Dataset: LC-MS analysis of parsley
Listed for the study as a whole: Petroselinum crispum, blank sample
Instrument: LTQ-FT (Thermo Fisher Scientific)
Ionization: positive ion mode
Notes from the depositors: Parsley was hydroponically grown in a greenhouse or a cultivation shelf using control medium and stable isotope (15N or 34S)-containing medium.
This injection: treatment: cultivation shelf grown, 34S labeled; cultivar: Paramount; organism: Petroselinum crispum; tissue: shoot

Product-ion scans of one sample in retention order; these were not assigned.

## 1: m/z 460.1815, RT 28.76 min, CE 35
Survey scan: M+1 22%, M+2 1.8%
mz_values = [165.9956, 167.0612, 314.1281, 443.2163, 438.1371, 213.0297, 417.3401, 291.2268, 219.1181]
intensity_values = [100, 45, 40, 30, 8, 8, 6, 5, 4]

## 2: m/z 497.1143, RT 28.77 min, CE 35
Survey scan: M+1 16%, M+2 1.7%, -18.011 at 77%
mz_values = [320.2609, 479.1461, 319.2365, 321.1928, 478.5273, 461.0574, 348.9339, 335.1960, 442.8417, 484.1690, 393.6687]
intensity_values = [100, 59, 52, 25, 16, 13, 5, 4, 3, 3, 3]

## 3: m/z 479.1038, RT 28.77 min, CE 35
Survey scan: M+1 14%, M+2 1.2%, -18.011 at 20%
mz_values = [461.1732, 303.1456, 310.1096, 443.2596, 230.8818, 442.1664, 316.2667, 339.0820, 407.3545, 356.1974, 230.1587, 331.2408, 332.0182, 245.1551, 435.4942]
intensity_values = [100, 34, 22, 17, 6, 6, 6, 5, 5, 5, 5, 5, 4, 4, 3]

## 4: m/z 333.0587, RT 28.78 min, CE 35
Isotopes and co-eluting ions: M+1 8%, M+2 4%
mz_values = [289.0675, 314.1953, 310.1874, 315.2105, 290.9674, 287.0801, 318.3653, 243.0624, 170.1388, 296.0891, 247.2235, 281.0074, 301.2612, 298.1652, 274.3045, 170.9205, 229.0364, 283.9398]
intensity_values = [100, 45, 13, 10, 10, 8, 7, 6, 5, 5, 5, 5, 5, 4, 4, 4, 4, 4]

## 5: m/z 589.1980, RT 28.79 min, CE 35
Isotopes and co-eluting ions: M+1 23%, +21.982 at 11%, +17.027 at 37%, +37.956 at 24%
mz_values = [572.3024, 428.0085, 461.4166, 427.1506, 465.5542, 442.1475, 571.4249, 491.6606, 506.8668, 389.0607, 225.0870, 376.3124, 544.0266, 409.2813, 231.8510, 347.3748, 388.1493]
intensity_values = [100, 96, 89, 75, 58, 51, 42, 37, 34, 32, 30, 30, 25, 25, 22, 20, 18]

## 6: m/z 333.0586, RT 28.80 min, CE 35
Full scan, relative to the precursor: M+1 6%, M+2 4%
mz_values = [289.0237, 315.1548, 314.1711, 286.2000, 295.7150, 247.0882, 256.1242, 316.0536, 273.1337, 309.1301, 291.3385, 323.0591, 201.1980, 302.0232]
intensity_values = [100, 38, 31, 11, 9, 7, 6, 6, 6, 5, 4, 4, 3, 3]

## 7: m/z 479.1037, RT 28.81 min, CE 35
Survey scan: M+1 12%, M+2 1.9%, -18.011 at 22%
mz_values = [461.1571, 303.2206, 310.1719, 443.3224, 435.3540, 316.2244, 231.0169, 244.1227, 311.3442, 363.0108, 417.2956, 339.1390, 317.2617]
intensity_values = [100, 47, 22, 19, 10, 8, 6, 5, 5, 5, 5, 4, 4]

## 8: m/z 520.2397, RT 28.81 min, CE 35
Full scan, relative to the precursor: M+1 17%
mz_values = [166.0142, 355.3051, 226.0862, 336.3954, 180.2211, 389.2972, 397.2141, 392.1150]
intensity_values = [100, 9, 6, 5, 5, 4, 4, 3]

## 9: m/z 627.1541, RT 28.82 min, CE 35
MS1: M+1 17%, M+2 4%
mz_values = [539.2527, 497.2027, 349.0839, 609.1380, 494.3239, 527.9766, 495.3298]
intensity_values = [100, 8, 5, 4, 4, 4, 3]

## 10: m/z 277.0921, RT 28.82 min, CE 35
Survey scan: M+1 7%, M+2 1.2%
mz_values = [235.2340, 230.9747, 259.0518, 126.9950, 233.2929, 269.9147, 207.1571, 267.9677, 211.1764, 268.7953, 177.1588, 260.0740]
intensity_values = [100, 59, 42, 19, 5, 5, 4, 4, 4, 3, 3, 3]

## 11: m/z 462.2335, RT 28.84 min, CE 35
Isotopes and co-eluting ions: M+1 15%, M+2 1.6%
mz_values = [165.9960, 167.0553, 314.2866, 168.0749, 296.8925, 134.9983]
intensity_values = [100, 22, 10, 6, 5, 4]

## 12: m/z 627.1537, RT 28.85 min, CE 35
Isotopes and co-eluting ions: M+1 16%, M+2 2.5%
mz_values = [539.2233, 497.2612, 471.3077, 349.2028, 494.5284, 578.2611, 405.3500, 478.5341, 581.0468, 429.1851]
intensity_values = [100, 12, 9, 8, 5, 5, 4, 4, 3, 3]

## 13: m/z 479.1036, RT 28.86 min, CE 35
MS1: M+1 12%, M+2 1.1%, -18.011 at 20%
mz_values = [460.8132, 303.2836, 310.3024, 461.4312, 435.2679, 470.4411, 195.9816, 194.7669, 181.9946, 323.0959, 314.2672, 412.3292, 346.1090, 347.3401, 231.2118, 338.3576, 350.2531]
intensity_values = [100, 68, 57, 46, 41, 16, 14, 12, 11, 10, 9, 9, 9, 9, 8, 7, 5]

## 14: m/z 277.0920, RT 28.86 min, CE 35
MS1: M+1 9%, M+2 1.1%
mz_values = [235.1190, 231.0278, 259.1291, 127.0098, 204.9380, 216.9489, 241.2220, 172.9501, 268.2012, 235.7642, 257.9771, 272.3374, 177.1493, 97.0047, 190.9845]
intensity_values = [100, 61, 35, 11, 10, 10, 7, 6, 5, 5, 4, 4, 4, 3, 3]

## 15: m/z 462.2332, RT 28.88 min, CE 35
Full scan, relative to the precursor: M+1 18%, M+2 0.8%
mz_values = [165.9964, 167.0056, 296.8736, 314.3044, 168.0350, 135.0331]
intensity_values = [100, 18, 5, 4, 4, 4]

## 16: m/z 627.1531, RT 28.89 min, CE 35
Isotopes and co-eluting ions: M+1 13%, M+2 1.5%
mz_values = [539.1959, 497.2445, 471.2612, 528.6837, 333.1561, 609.1423, 582.7692, 348.9744, 494.1696, 544.4437, 479.5637, 305.0563, 418.0137, 465.3551, 402.1904, 510.9548, 541.4080, 476.1558, 415.2830]
intensity_values = [100, 19, 16, 14, 9, 9, 7, 6, 5, 5, 5, 4, 4, 4, 4, 4, 3, 3, 3]

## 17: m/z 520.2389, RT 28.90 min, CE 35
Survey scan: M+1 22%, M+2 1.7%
mz_values = [166.0633, 167.1131, 503.3284, 496.6865, 387.2915, 462.1492, 335.3137, 512.5361, 354.1442, 492.7065, 457.3289, 360.1543, 431.2203, 298.8398, 293.0963, 398.4722, 477.2520, 453.4852, 173.0018]
intensity_values = [100, 92, 23, 18, 18, 16, 12, 11, 10, 10, 8, 8, 8, 7, 6, 6, 5, 5, 4]

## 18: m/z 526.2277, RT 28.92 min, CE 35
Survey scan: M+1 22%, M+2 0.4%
mz_values = [166.0765]
intensity_values = [100]

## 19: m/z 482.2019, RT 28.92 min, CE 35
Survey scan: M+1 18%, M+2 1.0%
mz_values = [165.9386, 319.3059, 465.5471, 464.1474, 292.2580, 183.0173, 337.8070, 270.3183, 290.0379, 278.0545, 438.4625, 417.7530]
intensity_values = [100, 14, 6, 5, 5, 4, 4, 4, 4, 4, 4, 3]

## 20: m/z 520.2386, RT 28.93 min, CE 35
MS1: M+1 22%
mz_values = [166.0744, 167.0378, 503.3049, 433.0753, 371.1924, 456.9886, 504.5103, 226.2406, 240.8312, 337.3930, 341.2519, 498.3647, 389.2920, 455.1342, 376.0682, 502.3369, 403.1443, 404.7976]
intensity_values = [100, 45, 31, 14, 13, 13, 12, 11, 10, 9, 9, 8, 8, 8, 7, 7, 6, 5]

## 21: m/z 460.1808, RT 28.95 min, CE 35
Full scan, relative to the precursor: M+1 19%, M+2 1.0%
mz_values = [166.0579]
intensity_values = [100]

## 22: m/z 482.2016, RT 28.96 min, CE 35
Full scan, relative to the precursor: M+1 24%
mz_values = [166.0708, 464.3604, 319.1105, 260.9692]
intensity_values = [100, 10, 7, 3]

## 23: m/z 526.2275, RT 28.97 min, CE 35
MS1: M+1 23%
mz_values = [165.9930, 167.0247, 517.9057, 351.0695, 412.2239, 365.2368, 254.2532, 406.9409, 279.0245, 481.1656, 510.2545, 509.3395, 393.1250, 404.8005]
intensity_values = [100, 56, 16, 10, 8, 8, 6, 5, 4, 4, 4, 4, 4, 4]

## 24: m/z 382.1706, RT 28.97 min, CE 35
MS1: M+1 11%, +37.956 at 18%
mz_values = [220.0758, 364.3494, 346.2952, 202.2261]
intensity_values = [100, 17, 6, 4]

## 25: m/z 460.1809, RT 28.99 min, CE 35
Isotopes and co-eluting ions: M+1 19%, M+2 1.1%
mz_values = [166.0800]
intensity_values = [100]

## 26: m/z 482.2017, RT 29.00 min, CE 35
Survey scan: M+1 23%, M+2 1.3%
mz_values = [165.9393, 473.3192, 464.2416, 397.9533, 319.3541, 353.1562, 335.3190, 395.9619, 436.1494]
intensity_values = [100, 7, 7, 6, 5, 4, 4, 4, 4]

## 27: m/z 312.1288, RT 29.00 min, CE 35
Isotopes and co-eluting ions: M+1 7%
mz_values = [276.8797, 230.9902, 248.9635, 259.1106]
intensity_values = [100, 22, 9, 5]

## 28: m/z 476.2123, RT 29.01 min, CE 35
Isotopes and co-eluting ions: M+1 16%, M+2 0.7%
mz_values = [166.0724, 148.8695, 228.2088, 458.2812, 344.3903, 310.1957, 295.8100, 412.3892]
intensity_values = [100, 7, 5, 5, 4, 4, 3, 3]

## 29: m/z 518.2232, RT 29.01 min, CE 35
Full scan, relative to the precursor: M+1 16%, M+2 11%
mz_values = [166.0432, 335.2211, 501.3516, 316.9756, 299.2568, 509.5063]
intensity_values = [100, 14, 9, 5, 3, 3]

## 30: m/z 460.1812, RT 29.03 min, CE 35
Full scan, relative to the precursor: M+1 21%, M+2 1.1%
mz_values = [166.0576]
intensity_values = [100]

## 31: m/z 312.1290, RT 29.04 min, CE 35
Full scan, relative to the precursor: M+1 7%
mz_values = [276.8837, 230.9556, 249.0744, 259.1044]
intensity_values = [100, 22, 8, 5]

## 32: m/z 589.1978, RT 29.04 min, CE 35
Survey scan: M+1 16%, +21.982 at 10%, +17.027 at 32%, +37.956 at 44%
mz_values = [571.3167, 456.4794, 580.8341, 413.2852, 525.2953, 473.1219, 548.1243, 432.9400, 570.2752, 501.3198, 391.1654, 532.7590, 553.5666, 296.2939, 271.2115, 529.1899, 542.9517, 541.3858, 411.7633, 503.0213, 423.5196, 339.2557]
intensity_values = [100, 73, 37, 35, 33, 28, 26, 25, 24, 23, 23, 22, 20, 20, 19, 17, 17, 17, 16, 16, 14, 13]

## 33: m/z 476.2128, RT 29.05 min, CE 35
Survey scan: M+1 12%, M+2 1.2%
mz_values = [166.0725, 458.3197, 470.4974, 459.2026, 328.3652, 310.3154, 311.2209, 416.2477, 182.9810, 436.4572, 247.1507, 339.3248, 457.0330]
intensity_values = [100, 29, 6, 6, 5, 5, 5, 5, 5, 4, 3, 3, 3]

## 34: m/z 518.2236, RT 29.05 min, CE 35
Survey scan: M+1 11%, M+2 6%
mz_values = [166.0532, 501.4306, 335.1025, 509.2682, 500.0735, 495.9033, 299.1161, 316.9012, 450.9030, 387.3845, 203.0482, 360.1835, 371.3358, 431.0361, 445.0748]
intensity_values = [100, 27, 22, 13, 12, 11, 7, 6, 5, 5, 5, 4, 4, 4, 3]

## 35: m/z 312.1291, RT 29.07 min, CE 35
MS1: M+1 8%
mz_values = [276.8857, 230.9405, 248.8825, 259.0667]
intensity_values = [100, 22, 11, 5]

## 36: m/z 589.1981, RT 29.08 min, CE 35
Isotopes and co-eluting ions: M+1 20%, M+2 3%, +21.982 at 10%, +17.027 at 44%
mz_values = [570.8481, 413.2014, 555.4395, 580.2166, 465.9365, 289.0601, 349.2130, 277.0615, 571.5676, 393.1059, 514.7455, 552.0581, 545.2598, 481.4032, 357.0089]
intensity_values = [100, 77, 68, 55, 34, 28, 28, 26, 25, 24, 22, 22, 20, 18, 18]

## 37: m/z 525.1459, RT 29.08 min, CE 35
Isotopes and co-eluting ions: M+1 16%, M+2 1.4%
mz_values = [507.3773, 506.5231, 516.4758, 489.6619, 388.0969, 453.5496, 431.4759, 280.3050, 405.3073, 246.9164, 438.8487, 391.0870, 435.0775]
intensity_values = [100, 77, 66, 65, 62, 54, 38, 35, 32, 27, 27, 27, 24]

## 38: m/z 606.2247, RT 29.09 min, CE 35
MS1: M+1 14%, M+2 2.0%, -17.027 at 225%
mz_values = [588.6280, 444.2523, 395.4183, 502.2642, 587.0679, 277.9991, 544.4374, 546.7271, 380.7656, 526.4572]
intensity_values = [100, 57, 48, 35, 31, 30, 28, 28, 23, 21]

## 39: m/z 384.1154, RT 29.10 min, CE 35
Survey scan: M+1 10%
mz_values = [252.0515]
intensity_values = [100]

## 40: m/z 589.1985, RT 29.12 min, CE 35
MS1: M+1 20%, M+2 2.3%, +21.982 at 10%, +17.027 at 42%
mz_values = [413.2744, 456.8807, 427.1724, 504.2589, 165.9138, 346.2442, 570.9262, 564.9730, 468.4869, 210.9273, 277.1517, 412.3817, 524.8210, 512.2527, 410.1335, 390.4052]
intensity_values = [100, 51, 44, 39, 27, 27, 27, 27, 26, 22, 22, 20, 19, 16, 16, 16]
